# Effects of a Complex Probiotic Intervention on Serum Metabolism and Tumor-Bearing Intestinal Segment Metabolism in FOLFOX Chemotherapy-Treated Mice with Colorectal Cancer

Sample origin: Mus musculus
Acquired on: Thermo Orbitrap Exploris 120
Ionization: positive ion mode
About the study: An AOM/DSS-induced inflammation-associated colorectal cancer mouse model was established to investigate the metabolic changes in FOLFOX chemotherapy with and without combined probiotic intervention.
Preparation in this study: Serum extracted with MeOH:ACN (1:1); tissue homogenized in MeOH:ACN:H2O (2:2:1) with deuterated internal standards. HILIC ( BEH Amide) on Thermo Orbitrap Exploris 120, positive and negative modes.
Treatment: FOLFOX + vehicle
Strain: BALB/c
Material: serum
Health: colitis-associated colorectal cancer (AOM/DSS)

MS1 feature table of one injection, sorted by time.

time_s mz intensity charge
111 130.159 3.8e5 -
111 110.186 3.4e6 -
111 112.853 3.0e6 -
111 997.625 2.8e6 1
111 1013.654 2.7e6 1
111 747.430 2.6e6 1
111 1045.627 2.3e6 1
111 566.417 1.9e6 1
111 455.188 1.8e6 -
111 497.295 1.7e6 -
111 110.298 1.7e6 -
111 108.055 1.5e6 -
111 181.028 1.5e6 -
111 600.400 1.5e6 1
111 112.964 1.4e6 -
111 592.471 1.3e6 -
111 184.077 1.3e6 -
111 619.479 1.3e6 -
111 594.486 1.2e6 -
111 745.588 1.1e6 -
111 594.310 1.1e6 -
111 598.388 1.0e6 -
111 596.372 1.0e6 -
111 228.098 9.2e5 -
111 515.315 8.2e5 -
111 578.393 7.5e5 -
111 564.249 7.1e5 -
111 548.276 6.4e5 -
111 83.060 6.4e5 -
111 1099.765 6.3e5 -
111 122.071 6.0e5 -
111 509.344 5.3e5 -
111 804.665 5.0e5 -
111 110.409 4.6e5 -
111 85.076 3.6e5 -
111 92.037 3.4e5 -
112 478.328 3.5e6 -
112 795.429 2.2e6 -
112 1093.627 1.9e6 1
112 989.656 1.5e6 -
112 1085.656 1.4e6 -
112 1057.719 1.4e6 1
112 124.086 1.1e6 -
112 199.001 9.9e5 -
112 1051.669 8.4e5 -
112 1077.689 7.9e5 1
112 120.853 7.8e5 -
112 576.400 6.7e5 -
112 200.996 4.6e5 -
112 122.081 4.0e5 -
113 118.186 2.9e6 -
113 1117.718 1.9e6 -
113 1069.627 1.9e6 -
113 1119.732 1.6e6 -
113 977.656 1.3e6 -
113 560.372 1.2e6 -
113 115.519 1.2e6 -
113 933.630 9.6e5 -
113 1062.661 9.4e5 -
113 276.199 8.9e5 -
113 142.086 8.4e5 -
113 115.631 6.5e5 -
113 113.301 2.9e6 -
113 1075.762 2.7e6 -
113 1105.720 2.7e6 1
113 480.308 2.6e6 1
113 566.456 1.9e6 -
113 274.183 1.8e6 -
113 751.463 1.7e6 1
113 1025.654 1.7e6 1
113 382.259 1.6e6 -
113 113.412 1.4e6 -
113 165.051 7.6e5 -
114 121.301 3.3e6 -
114 121.412 2.1e6 -
114 316.248 1.5e6 -
114 341.304 5.3e5 -
115 717.553 3.6e6 1
115 118.634 3.1e6 -
115 582.425 2.2e6 -
115 1059.734 1.8e6 -
115 118.746 1.8e6 -
115 651.536 1.7e6 -
115 116.638 1.3e6 -
115 116.192 3.2e6 -
115 100.622 2.7e6 -
115 721.583 2.7e6 -
115 909.547 2.5e6 1
115 625.518 2.5e6 -
115 131.094 2.2e6 -
115 925.519 2.0e6 -
115 470.386 1.9e6 -
115 131.218 1.2e6 -
115 130.840 8.3e5 -
115 131.345 8.0e5 -
116 538.425 3.1e6 -
116 130.588 1.0e6 -
116 1054.688 7.6e5 -
117 116.079 2.5e6 -
117 859.531 3.5e6 -
117 113.077 2.7e6 -
117 113.412 2.6e6 -
117 115.520 2.0e6 -
117 104.106 1.4e6 -
117 124.085 1.1e6 -
117 130.084 8.2e5 -
118 1037.655 2.7e6 -
118 444.367 2.5e6 -
118 130.086 1.5e6 -
118 124.336 1.1e6 -
119 124.086 2.7e6 -
119 127.031 1.9e6 -
119 861.548 1.8e6 -
119 1015.162 1.7e6 -
119 578.330 1.2e6 -
119 170.245 1.1e6 -
119 438.322 9.8e5 -
119 1002.658 2.9e6 1
119 1001.654 2.5e6 -
119 124.210 1.9e6 -
119 1029.628 1.7e6 1
119 866.577 1.4e6 -
120 1003.715 3.4e6 1
120 554.391 3.1e6 -
120 515.313 2.4e6 2
120 506.324 1.5e6 -
120 762.980 1.3e6 2
120 464.312 9.7e5 -
121 963.638 3.6e6 1
121 516.305 1.7e6 -
121 532.280 1.4e6 -
121 537.170 1.4e6 -
121 996.611 8.2e5 -
121 705.584 7.5e5 -
121 506.361 3.5e6 -
121 582.320 3.4e6 1
121 492.308 3.1e6 -
121 516.249 2.4e6 -
121 955.578 2.4e6 -
121 813.683 1.5e6 1
121 971.608 1.3e6 -
121 812.543 1.2e6 -
121 370.259 1.2e6 -
121 377.146 1.0e6 -
121 731.607 9.1e5 1
121 337.274 5.5e5 -
121 88.076 4.8e5 -
121 701.559 3.8e5 -
121 814.553 3.7e5 -
122 786.601 2.7e6 1
122 504.343 2.5e6 -
122 138.055 1.6e6 -
122 490.291 1.4e6 -
122 810.601 9.8e5 1
122 508.412 7.6e5 -
122 784.584 6.8e5 -
122 171.149 5.7e5 -
122 466.293 5.5e5 -
122 186.222 3.8e5 -
122 921.591 3.7e5 -
122 790.556 2.3e5 -
122 539.390 2.3e5 -
122 548.371 2.1e5 -
123 248.168 3.5e6 1
123 558.320 3.1e6 1
123 492.249 2.3e6 1
123 760.583 1.9e6 1
123 584.371 1.7e6 1
123 540.367 1.7e6 1
123 231.141 1.2e6 -
123 436.282 1.2e6 -
123 782.570 1.0e6 -
123 466.329 9.2e5 -
123 170.118 5.4e5 -
123 514.230 5.0e5 -
123 498.258 4.6e5 -
123 835.605 4.2e5 -
123 563.331 4.1e5 -
123 326.196 3.5e5 -
123 114.091 3.0e5 -
123 130.065 2.7e5 -
123 598.319 2.1e5 -
123 514.294 2.0e5 -
123 400.305 1.9e5 -
123 92.037 1.7e5 -
123 628.501 1.3e5 -
123 291.070 3.4e6 1
123 174.103 1.7e6 -
123 806.570 1.7e6 1
123 925.518 8.7e5 -
123 452.278 7.1e5 -
123 100.039 6.8e5 -
123 927.533 5.7e5 -
123 279.159 5.0e5 -
123 909.546 5.0e5 -
123 149.023 4.1e5 -
123 402.321 4.0e5 -
123 310.201 3.4e5 -
123 226.159 3.4e5 -
123 171.092 2.9e5 -
